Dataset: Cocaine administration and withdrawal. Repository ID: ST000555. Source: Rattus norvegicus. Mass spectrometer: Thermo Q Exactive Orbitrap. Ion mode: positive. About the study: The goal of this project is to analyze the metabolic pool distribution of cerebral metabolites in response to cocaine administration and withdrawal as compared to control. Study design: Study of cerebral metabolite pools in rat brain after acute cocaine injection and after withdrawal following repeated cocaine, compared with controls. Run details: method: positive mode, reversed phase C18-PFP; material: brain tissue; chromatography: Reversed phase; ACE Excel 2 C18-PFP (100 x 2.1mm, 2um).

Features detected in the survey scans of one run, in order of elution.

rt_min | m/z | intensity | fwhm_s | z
3.14 | 596.7 | 4.8e4 | 2 | -
3.14 | 772.4 | 3.6e4 | 2 | -
3.14 | 892.9 | 3.6e4 | 5 | -
3.14 | 94.7 | 3.0e4 | 5 | -
3.14 | 787.2 | 3.0e4 | 8 | -
3.14 | 896.8 | 2.9e4 | 2 | -
3.14 | 779.3 | 2.8e4 | 5 | -
3.14 | 789.7 | 2.8e4 | 5 | -
3.15 | 894.9 | 7.5e4 | 3 | -
3.15 | 594.2 | 6.1e4 | 2 | -
3.15 | 561.7 | 5.6e4 | 2 | -
3.15 | 227.2 | 5.1e4 | 19 | -
3.15 | 748.7 | 4.7e4 | 3 | -
3.15 | 172.2 | 4.1e4 | 26 | -
3.15 | 791.0 | 3.5e4 | 5 | -
3.15 | 766.5 | 3.2e4 | 6 | -
3.15 | 689.3 | 2.9e4 | 5 | -
3.15 | 736.3 | 6.4e4 | 2 | -
3.15 | 540.2 | 3.9e4 | 3 | 1
3.15 | 307.3 | 3.0e4 | 3 | -
3.15 | 176.1 | 2.9e4 | 8 | -
3.16 | 769.5 | 9.4e4 | 2 | -
3.16 | 228.1 | 4.0e4 | 4 | -
3.16 | 216.2 | 3.0e4 | 21 | -
3.16 | 859.6 | 3.0e4 | 4 | -
3.16 | 981.4 | 2.8e4 | 2 | -
3.17 | 736.7 | 7.8e4 | 2 | 1
3.17 | 661.5 | 5.0e4 | 2 | -
3.17 | 839.1 | 4.7e4 | 7 | -
3.17 | 644.8 | 3.7e4 | 3 | -
3.17 | 359.2 | 3.3e4 | 2 | -
3.17 | 850.6 | 3.1e4 | 7 | -
3.17 | 360.3 | 2.9e4 | 3 | -
3.17 | 87.2 | 1.1e5 | 93 | -
3.17 | 753.7 | 1.0e5 | 2 | -
3.17 | 791.8 | 7.6e4 | 3 | -
3.17 | 603.1 | 6.2e4 | 3 | -
3.17 | 525.5 | 3.5e4 | 3 | -
3.17 | 503.2 | 2.9e4 | 4 | -
3.17 | 692.9 | 2.9e4 | 2 | -
